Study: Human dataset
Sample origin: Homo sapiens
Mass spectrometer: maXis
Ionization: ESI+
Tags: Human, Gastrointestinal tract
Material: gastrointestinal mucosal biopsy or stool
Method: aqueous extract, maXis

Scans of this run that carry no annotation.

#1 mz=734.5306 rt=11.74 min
strong (>30%): 184.064
medium (5-30%): 185.067
weak (<5%): 124.992

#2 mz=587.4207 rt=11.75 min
strong (>30%): 587.421
medium (5-30%): 299.124 300.128
weak (<5%): 199.127 271.131 281.957 301.128 372.209 433.956 557.986

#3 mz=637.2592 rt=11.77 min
strong (>30%): 337.000 393.058 525.143 581.201 582.203
medium (5-30%): 147.107 394.061 469.083 526.146 637.258

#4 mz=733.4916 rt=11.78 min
strong (>30%): 184.060 733.491
medium (5-30%): 185.063
weak (<5%): 124.991

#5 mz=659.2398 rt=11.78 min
strong (>30%): 659.240
medium (5-30%): 639.266
weak (<5%): 95.045 186.062 284.094 339.195 343.837 359.992 527.151 583.195

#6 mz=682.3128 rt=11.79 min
strong (>30%): 525.141 581.202 582.205 637.262 638.258
medium (5-30%): 147.104 393.056 526.148 583.200 639.267

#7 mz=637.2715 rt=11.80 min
strong (>30%): 337.005 393.066 525.153 581.213 582.215 637.269
medium (5-30%): 239.034 394.068 469.093 526.157

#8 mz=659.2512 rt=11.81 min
strong (>30%): 659.250
medium (5-30%): 127.953 138.044 176.978 204.072 209.145 310.142 410.028 530.191 616.146

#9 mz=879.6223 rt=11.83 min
strong (>30%): 879.623
weak (<5%): 138.098 139.997 184.068 258.248 277.790 303.973 305.977 345.299 595.247

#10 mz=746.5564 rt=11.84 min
strong (>30%): 184.069 605.540
medium (5-30%): 185.072 186.081 265.248 308.285 341.298 603.528 606.543 607.544

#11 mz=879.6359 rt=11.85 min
strong (>30%): 879.636
weak (<5%): 184.075 258.250 275.969 301.134 302.278 305.980 328.987 461.134 622.022

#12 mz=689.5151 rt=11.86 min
strong (>30%): 689.516
weak (<5%): 252.149 252.278 331.251 332.040 341.175 483.173 499.204 561.469 564.205

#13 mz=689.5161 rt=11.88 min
strong (>30%): 689.516
weak (<5%): 110.069 111.116 184.072 186.125 304.777 307.100 338.135 585.108 641.996

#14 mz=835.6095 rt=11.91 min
strong (>30%): 835.608
medium (5-30%): 184.073
weak (<5%): 138.051 146.983 185.073 204.084 282.277 627.530 649.517 651.537

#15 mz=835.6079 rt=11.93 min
strong (>30%): 835.609
medium (5-30%): 184.073
weak (<5%): 185.074 204.086 478.325 489.239 649.513 650.512 651.529 773.512

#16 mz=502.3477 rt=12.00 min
strong (>30%): 499.393 500.397 502.348
medium (5-30%): 158.958 178.145 333.190 364.140 389.216 454.190 493.439

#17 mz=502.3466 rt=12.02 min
strong (>30%): 499.400 500.399 502.346
medium (5-30%): 117.961 144.074 175.130 289.155 333.186 334.179 500.452

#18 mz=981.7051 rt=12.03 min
strong (>30%): 981.702
medium (5-30%): 146.981 184.073 201.088 206.056 259.250 390.915 405.902
weak (<5%): 104.104 230.179

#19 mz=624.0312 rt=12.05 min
strong (>30%): 622.029
medium (5-30%): 540.005
weak (<5%): 393.969 413.976 415.971 455.986 475.992 477.988 558.015 624.033

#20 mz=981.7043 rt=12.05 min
strong (>30%): 981.701
medium (5-30%): 117.090 121.101 184.073 389.913 405.912 504.044 603.547 782.576 977.738

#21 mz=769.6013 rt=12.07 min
strong (>30%): 184.072
medium (5-30%): 117.089 146.982 149.118 177.113 185.076 257.243 629.546
weak (<5%): 197.227 285.269

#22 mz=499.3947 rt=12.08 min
strong (>30%): 499.397
medium (5-30%): 441.211 497.273
weak (<5%): 165.162 258.249 333.190 340.728 485.803 496.012 496.357

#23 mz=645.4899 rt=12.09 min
strong (>30%): 645.491
weak (<5%): 123.040 265.123 327.186 423.264 523.516 582.006 631.677 640.894 642.232

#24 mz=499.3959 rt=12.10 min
strong (>30%): 499.395
medium (5-30%): 497.276
weak (<5%): 95.094 158.964 181.080 289.152 377.226 415.274 438.081 441.213

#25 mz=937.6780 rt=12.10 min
strong (>30%): 937.678
weak (<5%): 115.086 184.074 237.186 258.260 478.334 499.537 512.270 829.984 914.303

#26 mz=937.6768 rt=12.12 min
strong (>30%): 937.677
weak (<5%): 169.198 184.070 276.037 325.925 471.116 485.689 504.339 603.532 693.704

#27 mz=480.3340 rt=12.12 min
strong (>30%): 480.335
medium (5-30%): 115.882 163.013 187.143 365.177 371.242 375.801 376.927 448.301 478.327

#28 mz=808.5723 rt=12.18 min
strong (>30%): 146.979 184.070 625.509 808.571
medium (5-30%): 185.074 603.524 626.513 749.499 750.504 751.505

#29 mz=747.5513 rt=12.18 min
strong (>30%): 747.550
medium (5-30%): 184.070 605.542 606.541
weak (<5%): 185.072 265.252 339.281 603.525 607.546 608.545

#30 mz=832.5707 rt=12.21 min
strong (>30%): 146.979 184.070 649.510 650.508 773.499 832.570
medium (5-30%): 341.301 627.520 774.502 775.509

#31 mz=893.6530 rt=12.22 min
strong (>30%): 893.651
weak (<5%): 117.103 136.078 184.068 213.214 305.974 485.198 603.534 638.203 651.453

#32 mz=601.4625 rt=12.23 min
strong (>30%): 601.465
weak (<5%): 102.063 125.093 136.064 161.092 241.053 247.202 257.996 504.369 595.166

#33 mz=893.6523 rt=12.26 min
strong (>30%): 893.652
weak (<5%): 161.115 178.116 184.067 213.221 505.334 519.295 590.303 593.679 608.425

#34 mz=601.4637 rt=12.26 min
strong (>30%): 601.464
weak (<5%): 272.190 323.197 329.174 346.002 410.770 478.321 510.194 563.402 599.339

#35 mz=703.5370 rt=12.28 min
strong (>30%): 703.536
medium (5-30%): 184.074
weak (<5%): 170.000 175.040 177.113 264.075 339.191 339.293 357.235 390.291

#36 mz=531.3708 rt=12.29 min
strong (>30%): 531.371
medium (5-30%): 124.078 184.068 195.098 279.717 289.171 303.293 313.211 333.191 478.331

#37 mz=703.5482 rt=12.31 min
strong (>30%): 703.549
medium (5-30%): 184.076
weak (<5%): 87.108 317.958 339.200 339.300 340.295 375.224 412.946 563.550

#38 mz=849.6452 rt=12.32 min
strong (>30%): 849.646
weak (<5%): 117.097 184.076 255.165 339.295 465.921 478.336 519.273 601.623 847.611

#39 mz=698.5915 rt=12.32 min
strong (>30%): 131.109 177.117 184.076 257.252 315.294 316.303
medium (5-30%): 105.119 117.093 147.104 258.254

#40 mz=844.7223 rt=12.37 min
strong (>30%): 177.123 235.168 257.264
medium (5-30%): 131.113 161.124 169.204 175.143 184.085 661.645 844.729

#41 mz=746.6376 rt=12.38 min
strong (>30%): 184.089 605.604 606.610
medium (5-30%): 123.125 135.129 185.094 265.276 308.323 603.586 607.609

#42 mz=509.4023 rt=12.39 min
strong (>30%): 509.403
medium (5-30%): 97.112 133.095 289.181 318.133 358.179 385.287 465.512 487.379 505.375

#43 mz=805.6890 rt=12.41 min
strong (>30%): 146.997 805.690
medium (5-30%): 184.093 603.599 604.605 625.583 749.589 750.589
weak (<5%): 165.010 626.590

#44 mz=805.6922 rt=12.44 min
strong (>30%): 805.692
medium (5-30%): 146.998 184.093 603.605 625.585 749.590
weak (<5%): 165.010 506.418 626.590 750.592

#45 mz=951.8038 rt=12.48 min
strong (>30%): 951.806
medium (5-30%): 146.997 184.094
weak (<5%): 169.212 506.423 603.609 605.616 626.591 809.675 810.684

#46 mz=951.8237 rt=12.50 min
strong (>30%): 951.824
medium (5-30%): 184.097
weak (<5%): 147.001 185.097 301.313 502.402 749.609 782.657 787.729 808.696

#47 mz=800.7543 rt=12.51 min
strong (>30%): 184.098
medium (5-30%): 113.148 147.002 169.216 185.102 213.250 301.313 359.367 478.393 603.623

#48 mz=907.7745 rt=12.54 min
strong (>30%): 306.017 907.775
weak (<5%): 177.137 184.095 283.050 304.028 307.020 308.021 603.619 874.316

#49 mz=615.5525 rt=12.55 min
strong (>30%): 615.553
medium (5-30%): 363.103 478.388 532.591 557.218 611.993
weak (<5%): 98.118 318.261 341.288 364.059

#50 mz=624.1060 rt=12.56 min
strong (>30%): 622.103
medium (5-30%): 540.069
weak (<5%): 394.016 414.024 456.041 476.047 478.046 541.074 558.081 624.105

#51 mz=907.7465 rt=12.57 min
strong (>30%): 907.747
medium (5-30%): 306.007
weak (<5%): 104.116 184.090 283.049 304.013 307.008 308.008 345.655 603.589

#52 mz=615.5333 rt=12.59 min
strong (>30%): 615.532
medium (5-30%): 103.081 156.030 175.022 205.123 221.101 239.136 274.060 337.196 612.481

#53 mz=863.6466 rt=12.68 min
strong (>30%): 863.648
medium (5-30%): 184.073
weak (<5%): 234.185 260.017 263.239 522.526 522.988 603.544 726.558 861.564

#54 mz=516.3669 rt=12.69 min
strong (>30%): 516.364
medium (5-30%): 184.074 251.047 257.217 289.167 307.107 363.170 435.235 447.295 499.377

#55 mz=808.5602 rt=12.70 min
strong (>30%): 146.977 184.068 625.499 749.488 808.561
medium (5-30%): 603.517 604.517 626.501 750.489 751.495

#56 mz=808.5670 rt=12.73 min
strong (>30%): 146.978 184.069 625.504 749.493 808.566
medium (5-30%): 603.520 604.529 626.508 750.496 751.502

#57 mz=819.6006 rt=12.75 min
strong (>30%): 184.069 819.601
medium (5-30%): 168.056 185.077 285.269 305.974 502.312
weak (<5%): 605.535 632.563 633.570

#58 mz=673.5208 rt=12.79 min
strong (>30%): 673.521
weak (<5%): 138.061 144.058 157.066 159.987 173.996 195.146 204.093 355.135 509.064

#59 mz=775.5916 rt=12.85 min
strong (>30%): 184.071 775.586
medium (5-30%): 185.073 339.293 387.281 521.265 606.536 631.563 632.561 772.618

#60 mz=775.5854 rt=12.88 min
strong (>30%): 184.071 775.583
medium (5-30%): 631.561 633.589
weak (<5%): 124.999 185.073 186.077 339.285 389.298 632.568

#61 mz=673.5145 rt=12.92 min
strong (>30%): 673.512
medium (5-30%): 155.995 177.160 200.951 326.299 392.290 394.221 428.136 432.916
weak (<5%): 142.941

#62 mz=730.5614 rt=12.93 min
strong (>30%): 184.071
medium (5-30%): 124.998 185.074 337.267 338.274 339.285 340.288 392.290 544.500 728.569

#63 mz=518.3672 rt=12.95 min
strong (>30%): 305.125 361.186 363.170 417.251
medium (5-30%): 215.181 250.068 362.192 418.252 473.311 474.312

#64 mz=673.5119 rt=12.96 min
strong (>30%): 673.512
medium (5-30%): 116.072 149.913 184.067 339.180 393.447 430.911
weak (<5%): 181.124 268.119 343.230

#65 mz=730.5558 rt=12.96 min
strong (>30%): 184.070 339.283
medium (5-30%): 185.075 337.267 340.286 392.284 544.490 668.492 727.553
weak (<5%): 589.546

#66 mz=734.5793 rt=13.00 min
strong (>30%): 184.076
medium (5-30%): 185.077 339.292 340.302 731.571 732.578 734.581
weak (<5%): 125.001 308.304 341.303

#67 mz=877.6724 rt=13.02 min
strong (>30%): 877.669
medium (5-30%): 184.073 204.096 305.986 437.090 502.338 504.347 625.484 808.598 875.673

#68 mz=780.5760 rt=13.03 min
strong (>30%): 184.072
medium (5-30%): 146.979 185.074 307.298 361.271 389.302 390.303 577.515 723.501 724.484

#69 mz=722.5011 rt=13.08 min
strong (>30%): 184.070
medium (5-30%): 124.997 131.082 185.076 186.073 279.261 359.251 360.260 364.251 581.480

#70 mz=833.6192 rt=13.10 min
strong (>30%): 184.071 833.619
medium (5-30%): 138.050 146.980 204.083 366.132 373.388 387.191 651.530 667.637

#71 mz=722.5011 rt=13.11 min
strong (>30%): 184.070 359.253
medium (5-30%): 121.098 133.096 185.072 266.277 279.263 364.252 582.482 720.587

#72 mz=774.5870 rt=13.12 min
strong (>30%): 184.071
medium (5-30%): 184.098 185.071 339.292 367.310 631.556 632.557 633.568 719.459 774.577

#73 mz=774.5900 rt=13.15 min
strong (>30%): 184.071
medium (5-30%): 124.995 146.977 185.075 631.557 632.561 633.570 634.569
weak (<5%): 339.282 774.589

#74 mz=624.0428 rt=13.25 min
strong (>30%): 622.039
medium (5-30%): 540.014 558.023
weak (<5%): 393.976 413.985 455.994 476.000 477.995 541.016 624.042

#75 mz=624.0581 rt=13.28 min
strong (>30%): 622.056
medium (5-30%): 478.009 540.027 558.039
weak (<5%): 393.986 415.988 456.006 476.012 541.031 624.056

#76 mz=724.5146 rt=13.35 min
strong (>30%): 184.070 361.267 362.272
medium (5-30%): 105.069 133.094 143.078 266.277 279.262 364.258 583.496

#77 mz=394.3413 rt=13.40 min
strong (>30%): 394.342
medium (5-30%): 134.094
weak (<5%): 133.997 135.097 251.163 282.214 322.249 323.257 324.261

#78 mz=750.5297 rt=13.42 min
strong (>30%): 164.006 184.071 361.269 385.269 387.283 606.548 610.520
medium (5-30%): 157.100 185.074 279.266

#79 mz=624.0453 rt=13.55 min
strong (>30%): 622.042
medium (5-30%): 477.999 540.017
weak (<5%): 331.960 393.979 413.985 455.998 476.003 558.027 624.046

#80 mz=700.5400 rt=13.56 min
strong (>30%): 337.280
medium (5-30%): 135.119 175.150 184.077 263.240 279.274 306.283 338.284 364.267 438.309

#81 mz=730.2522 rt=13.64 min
strong (>30%): 184.075 339.294
medium (5-30%): 265.262 337.279 340.294 363.293 364.272 364.298 589.562 728.521

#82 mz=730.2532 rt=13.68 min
strong (>30%): 184.075 339.292
medium (5-30%): 265.253 337.279 339.379 340.293 363.294 392.293 728.007 728.486

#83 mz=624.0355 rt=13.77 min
strong (>30%): 622.030
medium (5-30%): 477.989 540.007 558.014
weak (<5%): 331.952 393.972 415.972 455.986 475.995 624.032

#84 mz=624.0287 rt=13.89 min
strong (>30%): 622.023
medium (5-30%): 393.965 455.983 477.983 540.000
weak (<5%): 331.950 415.969 475.988 541.007 558.010

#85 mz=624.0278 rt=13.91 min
strong (>30%): 622.022
medium (5-30%): 477.983 539.999 558.008
weak (<5%): 331.949 393.966 415.968 455.980 475.987 624.026

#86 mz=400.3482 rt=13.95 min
strong (>30%): 400.349
medium (5-30%): 98.957 101.948 131.088 172.132 233.068 268.060 271.197 338.994 385.329

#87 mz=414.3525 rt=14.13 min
strong (>30%): 414.356
medium (5-30%): 116.043 135.914 172.111 186.003 191.162 234.977 257.147 262.748 345.202

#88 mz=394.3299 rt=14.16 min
strong (>30%): 394.328
medium (5-30%): 123.011 129.062 145.006 158.955 195.109 310.054 323.243 349.206 375.142

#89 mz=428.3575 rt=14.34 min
strong (>30%): 428.357
medium (5-30%): 104.003 111.041 156.013 165.107 174.976 233.057 303.275 384.209 412.361

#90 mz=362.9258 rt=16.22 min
strong (>30%): 158.964 226.951
medium (5-30%): 145.003 153.972 167.994 185.039 197.094 224.136 266.128 280.118

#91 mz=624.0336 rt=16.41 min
strong (>30%): 622.029
medium (5-30%): 477.989 540.004
weak (<5%): 393.970 413.976 455.987 475.993 541.009 558.015 624.033

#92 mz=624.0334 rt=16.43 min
strong (>30%): 622.029
medium (5-30%): 477.988 540.005
weak (<5%): 393.969 413.975 455.985 475.993 541.007 558.017 624.036

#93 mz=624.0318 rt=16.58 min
strong (>30%): 622.029
medium (5-30%): 540.005
weak (<5%): 393.969 413.975 415.971 455.986 475.992 477.988 558.015 624.033

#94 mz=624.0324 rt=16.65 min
strong (>30%): 622.029
medium (5-30%): 540.005
weak (<5%): 393.969 413.975 415.971 455.986 475.993 477.987 558.013 624.032

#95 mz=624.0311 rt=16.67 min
strong (>30%): 622.029
medium (5-30%): 540.005
weak (<5%): 393.970 413.974 415.970 455.985 475.992 477.987 558.015 624.032

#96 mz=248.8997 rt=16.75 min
strong (>30%): 115.958 133.969
medium (5-30%): 113.958 127.052 128.953 165.108 169.919 174.901 177.919 208.943
